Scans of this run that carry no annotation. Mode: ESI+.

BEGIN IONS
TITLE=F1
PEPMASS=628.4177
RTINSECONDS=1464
628.416 100
END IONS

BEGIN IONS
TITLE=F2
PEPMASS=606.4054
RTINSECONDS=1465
604.420 6
606.404 100
END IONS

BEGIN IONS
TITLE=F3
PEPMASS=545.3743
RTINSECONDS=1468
543.357 2
545.375 100
END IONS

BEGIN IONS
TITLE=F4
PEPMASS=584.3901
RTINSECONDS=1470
584.390 100
END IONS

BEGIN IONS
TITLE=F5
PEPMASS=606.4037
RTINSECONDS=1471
562.376 3
604.418 11
606.404 100
END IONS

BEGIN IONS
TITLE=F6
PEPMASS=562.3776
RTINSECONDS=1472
561.371 3
562.376 100
END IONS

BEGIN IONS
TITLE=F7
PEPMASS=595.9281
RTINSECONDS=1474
562.376 100
562.879 54
563.380 29
563.887 9
END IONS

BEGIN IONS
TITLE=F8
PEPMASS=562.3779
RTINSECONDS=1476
561.372 2
561.401 3
562.377 100
END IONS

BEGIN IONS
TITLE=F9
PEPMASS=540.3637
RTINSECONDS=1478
133.089 1
157.125 1
540.364 100
END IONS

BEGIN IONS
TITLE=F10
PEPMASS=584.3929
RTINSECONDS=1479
518.349 8
540.363 9
584.390 100
END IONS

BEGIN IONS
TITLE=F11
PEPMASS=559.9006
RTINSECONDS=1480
117.094 100
166.088 60
175.138 77
518.851 68
END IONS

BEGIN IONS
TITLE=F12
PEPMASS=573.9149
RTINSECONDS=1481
505.350 4
540.364 100
540.866 53
541.369 8
END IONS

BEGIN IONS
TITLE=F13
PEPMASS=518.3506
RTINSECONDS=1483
517.381 8
518.350 100
END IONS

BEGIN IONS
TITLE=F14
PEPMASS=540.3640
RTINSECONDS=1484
157.124 1
540.363 100
END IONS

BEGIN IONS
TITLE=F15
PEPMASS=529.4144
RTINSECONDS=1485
117.093 6
175.135 3
496.336 16
496.836 4
527.434 3
529.415 100
END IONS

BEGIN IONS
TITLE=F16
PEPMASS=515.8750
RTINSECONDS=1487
447.300 100
END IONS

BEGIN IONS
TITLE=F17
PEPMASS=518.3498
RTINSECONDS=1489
517.318 4
517.379 26
518.348 100
END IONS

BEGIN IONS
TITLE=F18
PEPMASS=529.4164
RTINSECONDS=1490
117.092 5
496.333 15
496.842 6
527.433 3
529.414 100
END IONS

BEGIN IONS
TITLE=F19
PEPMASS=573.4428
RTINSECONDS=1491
505.345 6
540.359 11
573.443 100
END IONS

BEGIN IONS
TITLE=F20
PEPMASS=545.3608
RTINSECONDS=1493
543.358 100
END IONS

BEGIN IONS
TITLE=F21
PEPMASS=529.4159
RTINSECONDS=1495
175.134 4
496.337 6
529.415 100
END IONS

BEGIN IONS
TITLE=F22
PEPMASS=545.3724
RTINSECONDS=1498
544.352 1
545.374 100
END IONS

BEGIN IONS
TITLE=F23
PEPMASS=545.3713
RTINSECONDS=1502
543.394 1
545.375 100
END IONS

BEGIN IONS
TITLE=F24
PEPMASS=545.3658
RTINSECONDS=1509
544.363 1
545.374 100
END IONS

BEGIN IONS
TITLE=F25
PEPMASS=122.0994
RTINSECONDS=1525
106.067 7
107.073 13
120.082 4
122.099 100
END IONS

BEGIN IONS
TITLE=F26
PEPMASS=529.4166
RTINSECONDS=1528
527.433 5
529.416 100
END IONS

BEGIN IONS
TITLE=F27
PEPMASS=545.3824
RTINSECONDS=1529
543.360 1
545.375 100
END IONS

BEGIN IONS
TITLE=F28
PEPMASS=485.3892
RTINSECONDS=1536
483.380 3
485.389 100
END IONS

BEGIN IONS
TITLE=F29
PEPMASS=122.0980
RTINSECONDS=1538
106.066 10
107.074 12
120.082 3
122.098 100
END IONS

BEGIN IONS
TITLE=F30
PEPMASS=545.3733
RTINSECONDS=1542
543.361 1
545.374 100
END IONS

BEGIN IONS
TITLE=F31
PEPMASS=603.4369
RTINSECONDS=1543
603.418 100
END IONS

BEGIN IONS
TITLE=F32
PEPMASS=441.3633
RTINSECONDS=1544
117.094 12
172.119 31
175.136 8
439.355 6
441.365 100
END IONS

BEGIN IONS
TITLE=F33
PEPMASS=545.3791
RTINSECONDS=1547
544.371 1
545.374 100
END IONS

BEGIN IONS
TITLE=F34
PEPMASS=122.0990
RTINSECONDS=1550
106.066 10
107.074 14
108.077 2
120.083 3
122.098 100
END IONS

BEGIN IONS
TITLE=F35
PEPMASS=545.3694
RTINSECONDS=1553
543.359 1
545.372 100
END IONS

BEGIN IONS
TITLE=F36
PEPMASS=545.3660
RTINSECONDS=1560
545.374 100
END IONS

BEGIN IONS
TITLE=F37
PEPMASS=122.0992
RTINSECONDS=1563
106.067 5
107.075 9
120.083 5
122.098 100
END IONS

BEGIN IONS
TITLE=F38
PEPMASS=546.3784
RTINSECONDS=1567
545.374 100
546.377 33
END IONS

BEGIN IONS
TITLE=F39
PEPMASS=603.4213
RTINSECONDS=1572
601.399 2
603.415 100
END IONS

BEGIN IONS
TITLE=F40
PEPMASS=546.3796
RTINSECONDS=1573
545.375 100
546.377 31
END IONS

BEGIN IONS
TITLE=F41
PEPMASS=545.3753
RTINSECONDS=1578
543.353 1
545.375 100
END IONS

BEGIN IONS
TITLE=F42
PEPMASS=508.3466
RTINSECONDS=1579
230.045 46
505.346 4
506.346 100
508.343 16
END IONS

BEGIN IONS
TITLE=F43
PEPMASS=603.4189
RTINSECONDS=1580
603.417 100
END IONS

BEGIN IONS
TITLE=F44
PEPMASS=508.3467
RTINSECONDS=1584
230.043 23
505.345 5
506.347 100
508.346 13
END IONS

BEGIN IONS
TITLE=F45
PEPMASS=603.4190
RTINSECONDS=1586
603.416 100
END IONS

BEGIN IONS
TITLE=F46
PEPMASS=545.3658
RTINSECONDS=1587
543.363 1
545.373 100
END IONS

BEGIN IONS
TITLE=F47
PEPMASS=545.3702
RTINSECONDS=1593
545.373 100
END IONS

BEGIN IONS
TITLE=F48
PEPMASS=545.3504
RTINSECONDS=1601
543.369 100
END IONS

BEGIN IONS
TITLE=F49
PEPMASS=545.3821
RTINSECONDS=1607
545.375 100
END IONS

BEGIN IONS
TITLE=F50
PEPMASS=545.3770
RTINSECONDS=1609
545.375 100
END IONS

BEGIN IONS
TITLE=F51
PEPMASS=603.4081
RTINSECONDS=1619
603.417 100
END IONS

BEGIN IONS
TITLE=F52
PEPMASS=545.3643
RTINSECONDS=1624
543.362 100
END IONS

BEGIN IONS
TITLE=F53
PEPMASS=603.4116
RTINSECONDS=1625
603.416 100
END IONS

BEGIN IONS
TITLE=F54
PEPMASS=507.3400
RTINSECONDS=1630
505.341 100
END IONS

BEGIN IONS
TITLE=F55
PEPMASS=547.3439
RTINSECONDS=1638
158.970 2
545.375 100
END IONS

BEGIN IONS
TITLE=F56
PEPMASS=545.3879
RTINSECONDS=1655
545.373 100
END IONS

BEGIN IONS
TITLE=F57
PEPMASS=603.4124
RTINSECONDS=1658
603.417 100
END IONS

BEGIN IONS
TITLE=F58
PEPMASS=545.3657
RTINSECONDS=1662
545.374 100
END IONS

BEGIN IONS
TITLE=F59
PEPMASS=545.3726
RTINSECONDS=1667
545.374 100
END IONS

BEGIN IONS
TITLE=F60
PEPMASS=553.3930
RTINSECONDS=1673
551.355 6
553.390 100
END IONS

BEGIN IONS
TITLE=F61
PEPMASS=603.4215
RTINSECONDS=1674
603.417 100
END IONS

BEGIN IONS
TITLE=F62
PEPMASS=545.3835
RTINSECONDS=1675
545.374 100
END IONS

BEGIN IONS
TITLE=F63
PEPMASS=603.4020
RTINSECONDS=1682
603.416 100
END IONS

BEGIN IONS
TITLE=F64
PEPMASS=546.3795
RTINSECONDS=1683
226.959 4
546.378 100
END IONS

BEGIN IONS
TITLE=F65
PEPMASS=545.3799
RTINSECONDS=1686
226.960 1
543.358 1
545.374 100
END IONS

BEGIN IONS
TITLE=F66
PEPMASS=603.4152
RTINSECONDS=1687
603.417 100
END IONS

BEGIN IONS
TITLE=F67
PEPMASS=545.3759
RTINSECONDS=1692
545.374 100
END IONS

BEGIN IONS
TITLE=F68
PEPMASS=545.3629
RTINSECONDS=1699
158.967 61
226.959 81
543.357 100
END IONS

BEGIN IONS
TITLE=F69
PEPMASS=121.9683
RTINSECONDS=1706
106.067 100
107.075 71
120.083 31
END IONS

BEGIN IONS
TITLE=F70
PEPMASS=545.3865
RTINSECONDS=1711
158.969 100
226.954 94
543.375 82
END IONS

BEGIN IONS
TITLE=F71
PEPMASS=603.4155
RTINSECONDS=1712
603.418 100
END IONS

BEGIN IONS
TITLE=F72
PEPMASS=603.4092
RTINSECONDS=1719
603.417 100
END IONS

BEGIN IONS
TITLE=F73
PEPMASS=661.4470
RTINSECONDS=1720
158.966 100
226.955 46
END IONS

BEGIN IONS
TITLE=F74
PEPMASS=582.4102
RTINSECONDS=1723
226.955 9
582.411 100
END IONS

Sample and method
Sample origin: Desmonostoc sp.
MS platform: impact
Preparation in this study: Cyanobacterial extracts fractionated by activity-guided chromatography; bioactive fractions analysed by LC-HRMS/MS (Bruker impact QTOF) and GNPS dereplication.
Run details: fraction: BA3; strain: Cc2 (strain 142)
Project: Fractionation of strain 142 and 5
Repository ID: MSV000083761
